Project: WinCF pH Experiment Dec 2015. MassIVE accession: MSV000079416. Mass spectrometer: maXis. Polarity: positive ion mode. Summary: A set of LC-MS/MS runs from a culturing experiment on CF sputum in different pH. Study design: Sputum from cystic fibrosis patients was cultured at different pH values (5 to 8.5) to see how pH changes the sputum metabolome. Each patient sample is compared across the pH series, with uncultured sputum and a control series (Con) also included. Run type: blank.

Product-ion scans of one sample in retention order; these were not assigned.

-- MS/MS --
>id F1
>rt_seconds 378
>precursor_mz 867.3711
156.0473:6.8
163.0601:4.4
177.1166:4.0
204.0944:6.0
224.1336:4.3
295.2227:3.9
365.2235:3.4
424.1786:3.9
437.1927:5.2
438.2027:3.7
450.3686:3.6
452.1676:4.2
453.1659:100.0
453.2589:3.8
453.7838:4.2
454.1678:26.9
455.1667:31.8
455.2290:4.5
456.1722:7.1
456.2220:5.3
456.5065:3.8
461.7031:4.7
481.0376:3.4
511.1021:3.5
513.0229:5.6
524.7692:4.0
551.1313:5.4
560.8152:3.6
605.5551:4.2
607.5660:3.5
650.7964:4.0
682.1976:3.7
702.0811:5.0
721.0327:3.5
728.3105:3.6
768.8322:4.1

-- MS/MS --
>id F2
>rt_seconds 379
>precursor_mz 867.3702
184.0779:8.8
204.0971:7.4
205.0866:4.7
261.1377:8.8
389.3808:8.1
424.7721:8.1
437.1814:6.6
443.1329:7.6
449.4659:10.1
452.4590:5.4
453.1646:100.0
454.1744:41.4
455.1660:10.8
456.1750:8.6
456.5572:6.1
458.9687:9.8
462.1257:6.7
512.9144:5.7
524.7596:5.4
567.0887:8.8
585.9659:8.6
601.7583:5.4
603.3198:9.6
604.6976:7.4
605.5467:8.4
606.5419:8.3
607.0511:5.2
608.5312:6.7
617.1531:4.9
687.8839:7.9
705.2656:6.2
709.4106:8.1
736.1205:6.7
782.5732:4.7
798.1486:6.4
825.8648:6.7

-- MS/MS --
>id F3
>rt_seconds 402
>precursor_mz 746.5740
164.9134:7.7
165.0896:7.0
184.0735:100.0
186.0757:11.6
188.1051:8.9
204.0832:8.1
204.9161:6.9
273.0706:6.0
279.1551:7.3
286.8566:6.1
306.2750:8.2
308.2961:7.0
310.3064:6.4
349.2189:5.3
366.1475:5.9
389.9032:6.9
411.1422:5.6
431.2006:5.9
437.2610:7.0
438.2176:6.4
469.1355:5.2
481.2734:6.8
504.3297:5.3
508.9564:5.9
532.2094:6.9
536.7961:5.6
582.7759:7.2
589.5186:7.3
598.9293:6.1
601.3008:6.1
603.5322:8.5
604.5298:16.2
605.5495:10.4
606.5635:6.5
649.6563:5.1
680.0190:5.5

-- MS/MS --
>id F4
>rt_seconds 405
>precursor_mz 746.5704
138.0535:8.1
163.1134:7.0
168.0630:9.7
184.0708:100.0
184.1100:7.8
185.0764:12.4
186.0808:8.3
197.0730:7.0
204.0915:6.6
283.8409:5.4
306.2156:6.2
308.2924:7.8
334.2336:7.4
339.2934:6.2
351.2574:8.2
366.1282:5.8
369.1355:5.5
437.1888:7.1
466.4951:6.9
468.1884:6.6
488.7022:10.5
492.7095:6.7
523.1128:7.9
528.0165:6.5
540.7363:6.0
603.5321:7.8
604.5233:6.7
604.5817:7.8
604.6246:6.5
605.5508:28.5
605.6173:5.8
606.5558:11.7
606.6157:5.5
610.6224:6.7
638.5767:5.9
744.5850:5.6

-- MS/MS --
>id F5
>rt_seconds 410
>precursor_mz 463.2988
121.0635:16.2
123.1149:22.6
129.1386:33.0
133.0685:18.7
182.0126:14.7
193.1165:13.8
214.0041:18.0
222.0287:17.4
227.1767:15.3
237.1076:12.8
241.0203:13.1
261.1477:16.8
264.2602:12.8
265.1723:13.5
265.2726:13.1
273.1593:13.1
281.9387:12.5
282.0755:13.5
284.1225:17.1
296.6866:21.1
302.8820:15.3
312.1898:13.5
315.2177:13.5
317.2150:18.0
322.8481:14.1
326.8574:14.7
331.2134:12.5
337.0856:12.8
346.9084:19.6
360.2451:14.4
387.1799:13.5
391.3609:16.5
418.1939:15.0
430.3095:17.1
461.2721:15.3
463.3021:100.0

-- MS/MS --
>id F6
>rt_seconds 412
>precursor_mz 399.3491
111.0437:7.4
114.0891:8.7
119.0834:7.2
123.1171:7.7
133.0685:8.1
135.0732:7.1
136.0824:8.0
181.0244:9.6
184.0742:16.4
210.9095:10.1
221.1882:7.5
234.8752:8.3
240.0276:8.7
263.1221:8.9
264.2630:15.0
265.2143:8.1
267.1928:8.1
270.8773:10.4
271.1653:8.0
286.0727:9.0
295.1580:7.2
295.3048:9.2
296.2519:7.8
296.2947:100.0
297.2929:40.4
311.2035:7.5
319.1937:7.2
337.2032:14.0
338.1302:7.8
339.2233:7.2
340.2225:12.9
341.9867:7.8
357.2287:16.8
359.2797:7.5
379.1910:8.7
397.2306:7.8

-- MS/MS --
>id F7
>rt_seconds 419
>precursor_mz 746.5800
115.0379:3.8
119.1180:5.1
184.0710:100.0
185.0715:9.9
189.1314:3.9
204.0917:5.6
217.0623:3.5
245.0612:4.4
254.0739:4.6
265.2528:6.3
270.7592:6.4
308.3003:9.9
320.2028:4.0
337.2567:4.0
339.2845:3.6
340.2826:4.3
353.1898:4.4
366.1318:4.4
367.0948:3.5
370.3585:5.2
400.1555:3.6
407.1809:3.6
467.1391:4.5
508.3729:3.6
531.1544:3.5
577.5248:5.3
603.5508:8.9
604.5337:15.1
605.5531:13.6
606.5668:7.9
606.6243:3.6
607.5852:3.8
618.6257:4.6
621.4422:3.7
656.8652:4.0
691.1464:3.6

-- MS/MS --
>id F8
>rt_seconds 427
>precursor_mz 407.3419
99.0959:12.6
111.1190:11.1
112.0871:13.4
121.1005:9.8
122.0693:10.0
124.9967:10.2
129.0540:9.8
138.0930:14.2
147.0765:10.5
165.1660:9.2
184.0720:100.0
186.0710:11.5
217.0331:9.8
242.1354:11.3
250.0782:10.2
264.2676:62.3
287.1223:11.5
290.1450:11.9
291.9322:11.1
293.2073:10.5
294.1782:9.0
295.1907:15.7
304.1145:11.5
305.1068:10.7
311.1926:10.3
313.2030:10.2
314.2052:12.3
318.1890:9.2
320.2241:9.4
325.1735:9.6
332.2303:10.3
343.1894:8.8
355.1801:9.2
359.2340:9.8
383.2698:8.8
405.2964:15.9

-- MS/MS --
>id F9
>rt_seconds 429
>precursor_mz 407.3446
121.1028:9.5
124.0850:8.2
126.0011:8.0
184.0717:100.0
185.0719:20.1
203.0733:8.0
209.1175:8.2
242.0551:9.0
258.1237:13.3
262.2441:8.5
264.2668:36.5
265.2712:16.7
266.3030:9.0
275.1636:8.9
279.1924:10.1
279.2213:9.2
288.8430:9.5
292.2925:10.7
295.1926:8.3
296.1901:9.2
304.9785:8.9
309.1936:7.8
313.2131:8.5
314.2829:10.2
321.1606:8.0
321.1855:9.4
323.2516:8.2
330.2009:10.2
331.2113:8.9
331.3362:11.4
332.2197:8.0
364.1643:9.4
365.2007:8.2
370.1101:11.2
386.2844:10.9
405.2576:9.0

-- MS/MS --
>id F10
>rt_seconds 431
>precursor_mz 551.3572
109.1020:11.3
119.0812:14.6
133.9734:12.1
140.1401:10.5
146.9802:15.9
225.0869:12.3
240.0366:12.3
242.9436:11.3
248.2020:14.4
253.1464:13.9
259.9859:11.3
264.2664:10.8
267.1861:16.5
270.3212:17.2
277.2152:13.1
303.2486:12.9
319.1899:12.9
321.2120:10.5
321.2354:22.1
322.2445:11.1
322.2802:10.8
330.8803:11.1
335.1319:12.9
335.1974:12.3
337.1036:14.4
354.8395:12.3
381.1947:13.1
384.2826:12.1
403.2355:14.9
419.1413:15.7
451.2169:10.5
458.1092:12.9
512.2891:11.6
530.1335:14.4
549.2381:10.5
551.3516:100.0

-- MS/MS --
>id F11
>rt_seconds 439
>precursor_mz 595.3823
119.0892:16.0
123.1170:11.9
133.0889:11.3
147.0789:10.3
184.0698:10.7
204.0204:14.0
221.1199:7.9
256.2140:9.7
269.1489:9.7
270.3194:12.3
271.3122:8.3
272.9716:10.5
285.9512:8.9
301.1373:18.8
311.1680:9.1
313.2159:12.5
317.1206:13.4
318.2067:10.3
319.1654:32.8
319.2229:23.1
320.1742:11.7
321.1959:13.8
321.2351:10.3
325.2129:8.9
326.2246:13.4
344.0332:8.7
345.2363:10.3
349.1887:9.3
379.3104:9.1
392.7891:13.8
399.2214:9.7
413.7375:13.2
459.1902:10.1
478.3232:10.9
504.3421:11.1
595.3818:100.0

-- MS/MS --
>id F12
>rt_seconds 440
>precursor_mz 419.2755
125.0011:6.0
125.0789:5.8
136.9323:7.4
142.0585:5.8
147.1174:9.3
155.0668:12.9
165.9845:6.5
175.1167:7.4
180.9198:6.9
180.9533:10.2
184.0719:27.3
187.0729:7.1
198.9610:5.5
236.0585:7.2
249.0983:5.9
255.0793:7.6
261.0381:6.5
262.8559:7.0
269.1163:5.4
275.1469:6.2
281.9916:6.6
293.1368:13.4
295.1789:6.1
297.8549:5.8
305.2421:6.5
313.2017:8.6
316.9313:5.4
321.2191:6.2
327.2092:5.6
331.2165:10.6
333.1621:5.6
339.2159:13.1
357.2173:5.5
358.2337:6.0
390.3031:6.3
419.2760:100.0

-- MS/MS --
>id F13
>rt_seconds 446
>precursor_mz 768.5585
120.9658:8.3
126.0591:7.4
127.1394:8.4
128.0556:6.7
138.0558:8.6
164.0060:9.9
164.0286:7.0
165.0077:8.1
184.0722:100.0
185.0836:10.1
186.0711:6.7
194.9966:7.1
204.0832:7.5
239.2395:6.4
293.1801:10.4
304.2671:6.7
308.7637:9.6
341.3121:6.5
341.3654:8.0
349.1777:11.7
371.2429:9.4
373.1451:7.8
391.2621:6.7
419.2755:8.0
426.3183:6.5
494.5511:7.8
508.3820:7.1
534.9042:7.4
586.5300:7.0
627.5386:14.5
628.5332:8.4
629.5655:7.7
638.4609:6.5
685.6805:7.0
711.4561:7.5
717.3805:9.1

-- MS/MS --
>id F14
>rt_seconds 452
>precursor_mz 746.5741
126.0034:2.1
135.1158:2.1
138.0539:2.5
139.0598:2.1
148.0039:2.3
163.9524:2.3
164.0109:2.3
168.0632:2.1
169.0697:2.1
177.1669:2.2
184.0242:2.9
184.0723:100.0
185.0768:6.2
186.0747:3.6
197.0759:2.2
266.2630:2.4
308.2953:4.1
339.2868:2.4
350.1706:2.1
366.1306:3.0
419.1823:2.9
464.3254:2.5
480.3056:2.2
496.3303:2.2
522.1270:2.1
578.5269:2.9
602.3688:2.2
603.5355:11.2
604.5417:4.1
605.5511:20.5
606.5490:9.2
606.6553:2.3
616.6157:2.5
684.5052:2.4
742.5699:2.1
744.5919:3.5

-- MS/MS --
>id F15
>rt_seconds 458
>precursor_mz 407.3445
111.0834:11.7
121.0656:13.3
124.9990:30.0
149.1353:12.6
158.0352:12.9
163.1464:13.8
184.0709:100.0
185.0747:12.9
200.0816:18.1
209.2038:15.0
223.1288:12.1
264.2675:99.0
264.3149:11.7
265.2722:36.0
269.2339:12.6
285.1284:14.3
291.1890:11.4
297.2173:13.8
309.1960:14.1
313.2036:50.2
319.1899:12.6
321.2121:13.3
322.2231:11.9
327.1771:12.9
331.2172:23.6
343.1897:12.1
343.2449:11.9
349.1836:13.6
353.2236:14.1
356.2414:15.2
368.2690:11.7
375.2872:12.6
389.9694:15.0
391.3409:12.4
405.1899:13.1
405.2722:12.4

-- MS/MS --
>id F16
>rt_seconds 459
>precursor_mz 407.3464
101.0546:7.0
107.9671:7.6
111.1162:6.2
157.0845:7.0
184.0709:100.0
185.0741:6.9
214.9558:6.2
224.1692:6.5
252.1478:7.0
259.1530:10.4
263.1590:6.9
264.2684:54.0
265.2697:13.7
275.1635:6.7
293.2992:6.7
295.1932:7.9
299.1876:6.2
305.1762:6.5
311.1833:7.2
313.2015:7.1
315.2773:7.0
317.1898:6.1
327.2272:6.5
331.2134:7.1
333.1513:6.1
333.2384:6.1
334.2480:6.1
335.3392:7.2
347.2598:6.4
359.2491:7.9
361.1733:6.4
368.3829:6.2
369.2881:7.9
369.3951:8.4
405.2484:6.6
405.3073:8.6

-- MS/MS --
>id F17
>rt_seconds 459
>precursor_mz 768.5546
104.1107:10.6
129.1353:6.1
138.0605:10.0
164.0070:6.7
175.1483:6.5
184.0721:100.0
185.0758:18.5
186.0792:16.3
203.1822:7.3
204.0869:10.2
267.2705:5.8
283.2817:5.2
287.2368:7.2
310.3095:11.6
319.9289:5.4
321.2423:6.0
341.3051:8.2
366.1394:15.8
441.2351:8.3
445.6683:6.7
467.3540:5.4
483.3159:7.3
499.2615:5.5
565.5134:5.7
571.4666:8.0
573.4833:5.6
578.5262:9.5
623.2772:6.2
625.5375:7.1
627.5274:26.3
628.5374:13.0
707.6486:5.8
709.5695:6.6
733.6039:7.4
757.5790:6.3
765.6105:5.5

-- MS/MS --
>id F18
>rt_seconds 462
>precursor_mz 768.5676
120.9626:5.9
126.0556:9.9
136.1169:6.8
138.9072:6.3
146.9872:8.0
159.1466:5.9
164.0047:7.2
173.1257:6.8
184.0723:100.0
185.0705:12.7
203.1807:7.5
204.0841:14.1
241.1032:6.3
267.2736:9.0
330.2727:6.4
341.2971:5.9
363.2862:6.2
364.0614:6.8
366.2343:6.3
429.4101:7.4
478.3234:6.0
528.1849:6.6
586.5143:7.0
612.6226:6.0
614.9965:7.9
627.5323:12.0
628.5334:17.7
629.5464:10.2
630.5485:8.0
645.5472:7.4
649.6246:8.0
706.5434:6.6
708.5068:6.4
756.5557:6.0
757.5477:6.0
765.5120:6.0

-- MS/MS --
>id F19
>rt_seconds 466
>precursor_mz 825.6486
98.9831:10.0
99.0563:5.8
105.1151:5.6
133.0821:5.6
155.0308:5.0
163.0625:5.5
184.0724:100.0
185.0828:5.4
186.0733:10.4
187.0893:7.1
204.0905:4.6
264.2663:5.7
270.3135:5.6
282.2818:4.1
366.1317:5.6
366.2155:6.7
385.2183:4.5
412.7637:4.4
478.3423:5.3
494.5687:5.7
503.3698:5.2
563.5203:4.2
566.6439:5.8
598.4761:4.5
617.5856:5.2
634.6791:4.5
664.6938:6.1
685.6127:6.6
687.6399:7.0
695.1555:4.6
697.4794:4.6
713.8494:5.2
767.5699:4.8
781.5727:4.6
791.6585:6.3
825.6386:8.7

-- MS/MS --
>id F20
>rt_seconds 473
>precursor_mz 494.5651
97.0701:2.9
110.0695:3.2
112.1123:2.3
135.0777:4.0
136.9229:2.4
141.1372:3.2
172.0707:3.7
184.0725:2.5
187.0484:2.0
229.1250:5.1
234.8870:2.5
240.0795:2.7
240.2336:3.3
257.2523:3.2
265.0132:3.4
266.1633:2.9
270.3138:3.7
282.9070:4.0
283.0408:3.4
286.3042:3.4
303.0649:2.4
339.2126:2.9
339.2748:3.7
340.2275:2.9
346.2713:4.1
353.0664:2.3
363.1745:2.5
378.3431:2.4
409.4101:2.4
423.4251:3.8
464.7746:2.9
477.8031:2.5
478.3268:3.4
491.3377:3.2
492.3042:3.5
494.5645:100.0

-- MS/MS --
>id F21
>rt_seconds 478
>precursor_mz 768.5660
104.1089:3.5
125.0025:5.9
144.0627:5.5
146.9827:5.7
157.1057:4.5
168.0709:4.1
183.1811:3.5
184.0716:100.0
185.0715:3.8
186.0767:4.6
204.0860:3.9
204.1826:4.0
269.2276:4.0
286.3081:3.6
305.2669:3.6
337.2133:3.6
341.3007:12.8
365.3681:4.0
378.2702:4.0
401.0870:4.0
484.2785:4.4
485.2676:3.8
486.3236:3.5
494.5687:6.8
510.5677:3.7
532.8562:3.6
577.5192:4.0
585.5241:3.8
620.7495:3.5
626.5130:3.6
627.5460:15.4
628.5452:3.9
629.5685:6.7
667.2905:3.5
726.5524:4.7
730.2597:3.8

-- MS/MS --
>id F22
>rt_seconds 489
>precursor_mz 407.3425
95.0865:4.7
111.1138:6.5
125.0032:10.9
165.0917:4.7
173.0942:5.5
183.1349:5.3
184.0724:100.0
185.0756:6.1
189.0574:5.2
200.1459:6.6
208.2040:4.7
213.9541:5.2
231.8773:9.7
259.2007:5.6
264.0430:4.7
264.2667:72.4
264.3027:6.8
265.2675:16.3
285.6955:5.2
295.1916:6.2
312.1854:5.7
313.2030:7.0
331.2149:11.1
337.1754:5.0
339.2196:5.7
340.2198:6.0
342.3076:6.5
348.3345:4.7
351.3611:4.7
361.3089:5.4
363.3068:7.3
368.3907:5.4
369.2532:5.3
371.2500:4.8
394.3860:4.8
405.2908:5.1

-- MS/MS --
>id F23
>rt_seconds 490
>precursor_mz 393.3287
121.0960:7.6
127.1460:9.2
149.0273:12.9
164.0818:12.0
164.9155:6.9
173.0785:9.2
184.0740:100.0
185.0770:7.4
191.1789:11.7
193.2376:6.6
208.2069:9.6
217.1880:7.3
222.2207:10.4
247.2097:9.4
257.2298:9.2
262.2501:11.4
264.2650:23.1
265.2590:8.9
279.1145:7.7
279.1510:7.4
280.1050:6.9
289.1736:6.9
295.1128:7.1
303.1823:7.6
304.1938:9.4
326.8170:9.1
331.1872:7.4
335.0149:7.9
336.3187:7.4
339.2049:7.1
341.3612:9.1
343.1890:7.6
349.1437:8.2
366.2797:7.3
375.3789:9.6
391.3137:12.2

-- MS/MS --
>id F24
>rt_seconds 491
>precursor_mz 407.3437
95.0827:9.0
105.0702:9.3
109.0998:6.5
121.0632:10.2
125.0011:7.6
132.1000:7.7
137.1300:8.1
138.1421:10.5
162.0284:6.9
184.0719:100.0
184.1965:12.3
185.0787:12.5
186.0790:8.1
192.1945:8.5
221.1523:6.9
264.2662:66.2
265.2746:8.6
266.2832:12.1
267.0786:7.1
276.0510:7.1
277.1486:8.8
293.2071:8.4
295.1986:8.0
297.0490:8.8
297.2101:7.1
313.2148:8.2
314.2104:7.1
321.2278:6.5
331.2090:6.7
334.1859:6.7
339.2161:7.8
347.2632:7.7
349.2702:7.6
366.3826:6.6
405.2494:6.6
407.3490:11.3

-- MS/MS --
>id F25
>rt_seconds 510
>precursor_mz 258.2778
107.0870:14.0
116.0573:9.5
121.0984:24.7
123.0774:11.5
130.0606:10.5
132.0797:11.7
134.0586:4.7
139.0293:9.7
145.0729:8.0
146.0947:7.0
147.0694:11.1
154.1560:11.5
162.0515:8.0
163.0576:8.6
167.1084:10.3
169.0620:9.1
173.0946:11.1
174.0768:7.4
175.0625:100.0
176.0645:25.7
177.0743:13.2
189.0726:15.2
204.1002:9.5
238.2476:10.7

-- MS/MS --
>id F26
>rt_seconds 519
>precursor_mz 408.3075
105.0663:5.8
112.0745:9.7
123.1193:9.7
124.9990:13.6
136.0754:7.1
137.0743:6.1
144.0976:6.6
147.1272:13.5
149.0261:10.0
150.0860:8.6
153.1235:10.9
155.0853:6.6
164.0618:7.6
164.1000:6.9
184.0721:100.0
184.1433:8.9
185.0771:9.9
206.1186:10.5
206.1513:7.6
207.1395:10.4
209.2095:7.6
227.2065:7.2
233.0537:6.4
250.1224:12.7
250.1749:12.3
264.2661:28.8
265.2671:16.4
266.2706:7.6
279.2180:8.1
280.2188:6.4
308.0831:6.4
313.2019:8.1
319.2148:6.4
337.2059:8.4
368.3873:6.4
391.1915:7.1

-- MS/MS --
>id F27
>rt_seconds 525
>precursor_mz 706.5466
123.1171:8.2
131.0695:9.4
147.0887:14.6
159.0465:9.4
163.0982:7.4
183.2080:9.9
184.0724:100.0
209.1694:8.7
223.1853:9.9
263.1915:7.6
276.2001:8.1
291.2298:9.0
301.2166:13.2
308.1006:8.8
309.2706:9.3
311.2525:9.6
314.2721:7.6
320.2529:7.9
333.1807:8.2
339.2936:9.1
342.1374:8.7
355.1842:15.0
362.2739:7.4
366.3148:10.2
479.2300:9.0
494.5699:10.7
510.5645:7.6
517.3411:7.6
563.5358:9.6
564.5297:10.2
565.5076:7.3
565.5555:11.8
565.6085:9.1
566.5640:20.0
568.5862:7.9
704.4378:7.9

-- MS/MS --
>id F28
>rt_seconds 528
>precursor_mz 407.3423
97.0761:7.4
97.1055:7.2
104.1048:6.7
107.0829:7.1
124.9991:6.8
133.0837:8.5
146.0226:7.1
149.0189:7.6
181.0805:6.1
184.0730:100.0
184.1159:6.0
185.0757:6.1
186.0441:6.1
216.1556:6.4
245.1205:9.9
247.2352:6.3
250.1727:6.7
264.2663:44.5
270.3140:7.1
278.2224:7.4
282.2758:6.3
295.1886:6.1
305.2008:7.0
321.3174:6.3
331.2313:7.6
347.0786:6.0
347.2934:10.3
359.2495:7.4
360.3243:7.5
361.2568:6.1
365.3148:8.2
373.2222:7.9
392.4272:7.2
405.1701:7.0
405.2670:8.6
405.3109:8.3

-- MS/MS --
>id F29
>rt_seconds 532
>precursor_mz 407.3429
135.1148:9.2
146.9827:7.3
158.1207:5.3
175.1012:6.1
184.0716:100.0
184.1230:6.7
185.0739:12.0
186.0794:6.7
208.1988:4.9
223.2269:6.5
241.1221:5.5
264.2661:68.7
264.3189:6.4
265.2718:16.2
265.2985:7.9
265.7390:5.3
295.1853:5.3
314.2584:10.1
318.2922:5.2
320.1924:5.8
327.2276:6.8
332.2126:7.4
332.2669:7.0
337.2389:6.2
349.1557:5.9
351.1831:9.6
360.3251:15.9
365.1933:6.7
370.3895:7.1
374.2445:5.9
387.3089:7.3
392.3131:8.2
405.2544:6.7
405.2991:14.1
405.3382:5.0
405.4463:5.3

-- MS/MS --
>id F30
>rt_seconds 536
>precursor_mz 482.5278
99.1000:17.1
105.0725:14.8
117.0574:14.0
147.1177:15.1
169.1163:8.1
184.0755:12.3
213.1558:6.4
214.2397:7.8
226.2521:10.4
254.2851:30.0
255.1908:11.5
256.2621:10.4
258.2794:32.8
265.2532:15.4
268.3020:7.8
286.3089:17.7
287.3012:13.4
310.3554:19.9
336.2175:13.7
347.2899:12.3
348.9701:8.7
392.3210:9.0
394.4344:10.4
396.2011:12.9
399.1386:10.9
464.5230:14.3
480.2721:19.3
480.4364:8.4
480.5290:6.7
480.5700:23.5
482.5316:100.0

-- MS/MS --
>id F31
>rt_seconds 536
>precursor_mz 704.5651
115.0594:13.4
124.0165:10.8
135.1241:10.2
147.0815:8.7
149.1306:10.2
183.9379:8.7
184.0741:100.0
252.2334:10.4
270.0796:9.1
280.2755:9.1
282.2709:10.2
286.3114:9.1
291.0027:12.0
304.0109:12.8
307.2185:11.0
308.2892:12.4
312.2670:12.8
313.2740:10.8
318.1681:12.0
321.1252:9.8
321.2000:9.6
338.2777:13.6
339.2878:27.6
340.2904:16.3
341.2993:10.2
345.1740:8.9
349.2450:16.9
365.2652:11.0
371.2356:9.6
419.3533:9.4
430.3136:11.6
443.3511:12.2
494.5826:13.6
563.5344:14.2
565.5399:17.1
579.9623:10.0

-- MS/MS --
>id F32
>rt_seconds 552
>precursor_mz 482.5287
121.0611:11.9
121.1049:19.6
141.1207:15.8
161.0961:9.6
184.0672:14.0
184.1211:11.9
226.2513:10.1
228.2263:5.9
230.2398:10.1
236.1960:11.1
242.2797:11.4
248.1329:10.6
254.2846:49.1
255.2858:9.0
256.2904:11.6
258.2773:32.6
281.1778:12.1
282.2455:12.4
284.3132:14.7
301.1301:13.7
303.2831:14.5
331.1912:22.5
339.2969:9.0
388.4243:9.0
402.2738:8.3
420.3629:8.5
436.4959:12.7
439.2622:10.9
464.1064:7.0
464.5224:35.4
465.2806:14.0
465.5208:10.9
480.5212:28.4
482.5301:100.0

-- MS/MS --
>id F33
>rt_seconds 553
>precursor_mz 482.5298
109.1041:7.4
121.0940:8.5
132.1024:10.8
167.1032:8.4
173.0239:6.8
183.8785:7.9
198.1600:5.8
201.0782:7.7
226.2606:10.1
230.2580:12.1
242.2809:8.7
254.2800:33.8
255.2819:15.5
255.3049:12.1
257.1218:8.1
258.2745:7.1
259.2812:6.4
277.1622:8.1
282.3176:10.0
302.0762:7.2
312.3291:8.7
329.1830:8.4
345.2084:8.2
348.3870:8.1
364.3350:7.7
369.2271:6.4
397.2025:7.6
399.3766:5.5
425.2642:6.1
464.4374:7.6
464.5284:19.3
465.5209:6.1
466.5166:6.6
480.5023:9.3
480.5507:16.4
482.5276:100.0

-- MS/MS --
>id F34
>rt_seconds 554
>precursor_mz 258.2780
91.0559:6.2
103.0531:7.1
106.0404:9.5
119.0573:6.4
122.0847:9.0
130.0647:12.8
133.0546:7.1
137.0952:7.5
138.1260:5.3
145.0992:7.5
146.0562:5.2
147.0713:17.0
148.0667:3.7
151.0666:7.7
157.0671:4.1
158.0602:6.7
174.0452:6.2
175.0613:100.0
176.0661:25.5
176.0889:6.1
186.0516:6.5
188.0688:23.4
189.0796:5.2
190.0868:7.5
198.0901:11.4
215.1134:6.0
217.1123:7.9

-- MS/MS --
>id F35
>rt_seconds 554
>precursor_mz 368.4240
99.0484:7.2
124.9992:17.8
132.1001:6.5
133.0431:4.9
149.0188:5.6
171.0995:7.2
184.0707:34.6
186.0711:6.0
190.1691:8.2
191.0968:9.3
192.1369:9.1
196.2061:5.6
205.1920:5.7
214.1116:8.0
214.2512:9.1
264.0758:4.2
264.2691:23.5
264.8662:5.1
265.2664:6.4
266.2479:4.4
297.1385:4.7
310.3062:4.1
311.1787:6.0
311.3295:10.5
324.3275:6.4
325.3247:11.3
326.3434:5.7
334.3452:6.9
335.2848:7.8
335.3831:6.7
352.3499:6.7
366.8703:6.2
368.4228:100.0

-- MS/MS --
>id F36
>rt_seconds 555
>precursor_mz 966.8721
183.9108:6.1
204.0915:7.9
265.1688:8.1
421.9746:5.5
427.3493:5.5
474.3336:6.8
478.5468:9.7
490.3251:8.1
492.7404:6.1
493.3539:5.2
494.5620:100.0
495.2904:11.0
495.5706:49.1
496.3136:6.0
497.2871:5.8
533.4158:9.2
533.5397:4.8
535.3735:6.3
538.5778:7.4
546.3719:6.5
573.3074:5.5
575.5324:6.8
599.4932:7.6
741.9141:5.7
758.5974:5.8
779.4626:6.1
780.5272:8.6
780.5730:6.0
781.5399:6.0
782.5514:14.2
783.5629:5.0
790.5182:7.6
835.6458:7.3
837.6928:5.7
856.0367:6.5
962.9296:5.0

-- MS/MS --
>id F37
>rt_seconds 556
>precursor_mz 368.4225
97.1055:16.5
116.1043:9.9
125.0008:23.4
135.1178:12.0
161.1114:14.3
165.1355:12.2
180.1694:6.8
184.0722:34.3
185.1314:7.0
201.0867:11.2
223.0843:10.3
226.2546:11.8
230.1404:7.6
236.2358:11.6
255.2954:11.8
264.2664:26.7
268.2595:7.2
271.1651:9.1
273.8199:10.1
273.9843:5.0
324.3210:19.4
325.3333:4.8
330.1973:11.2
334.3492:12.2
342.2402:6.8
352.3487:18.4
353.3507:8.1
366.3298:6.2
368.4206:100.0

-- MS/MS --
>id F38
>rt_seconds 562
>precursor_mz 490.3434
132.1002:6.9
166.0872:8.1
181.1153:7.6
223.1616:5.5
239.1260:9.5
245.0397:5.1
249.1080:5.5
256.1125:5.1
270.3140:7.6
287.2237:5.6
305.1263:28.4
310.2993:9.1
316.1961:8.3
326.9580:7.8
332.2488:7.3
346.7343:6.9
360.9735:7.0
361.1910:100.0
361.6613:5.6
362.1949:36.9
363.2081:6.6
375.2057:11.2
376.2117:6.1
401.1865:6.8
417.2509:24.7
418.2562:8.1
419.2621:7.7
431.3451:5.6
443.3929:5.9
445.3625:6.2
445.8115:5.2
466.0104:8.7
473.3191:6.3
474.3165:13.2
487.2972:6.3
487.3789:5.5

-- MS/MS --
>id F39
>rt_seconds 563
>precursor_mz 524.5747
107.0828:11.5
121.9968:9.1
137.0620:16.3
141.0569:13.1
149.0198:10.3
167.0312:10.1
177.1270:13.5
184.0725:11.9
188.0612:12.5
198.1907:11.5
210.0786:13.7
240.2706:10.1
254.2790:19.4
256.2690:12.9
268.3019:28.4
270.2949:11.1
272.3077:14.3
282.3130:23.6
283.3218:11.7
284.2926:26.0
286.3111:10.9
389.1807:10.9
413.3130:10.9
422.3092:11.1
477.8553:10.1
491.3995:10.9
506.5594:17.7
506.6531:10.5
508.5700:11.3
511.2949:12.9
519.0737:8.9
521.5878:9.7
522.3443:10.7
522.4216:9.7
522.5980:37.1
524.5751:100.0

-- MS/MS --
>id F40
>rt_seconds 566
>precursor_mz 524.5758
98.9852:14.7
111.0437:9.2
121.0657:11.8
133.0974:10.2
149.0217:16.1
153.1212:10.4
154.9988:9.0
168.0323:8.8
173.0712:11.3
212.1065:9.5
226.2668:10.4
239.1968:10.9
251.1265:9.9
260.1592:9.2
268.2957:17.2
269.3059:9.2
272.2885:15.6
282.3166:9.7
283.3256:11.3
284.2926:21.0
286.3109:12.8
287.3138:19.1
288.0532:9.9
312.2987:8.7
340.2941:9.4
354.3719:8.8
464.5183:10.7
481.2897:9.0
482.2793:9.0
506.5660:14.4
521.5852:15.4
522.3906:9.2
522.5240:12.5
522.5981:31.5
522.6769:12.1
524.5732:100.0
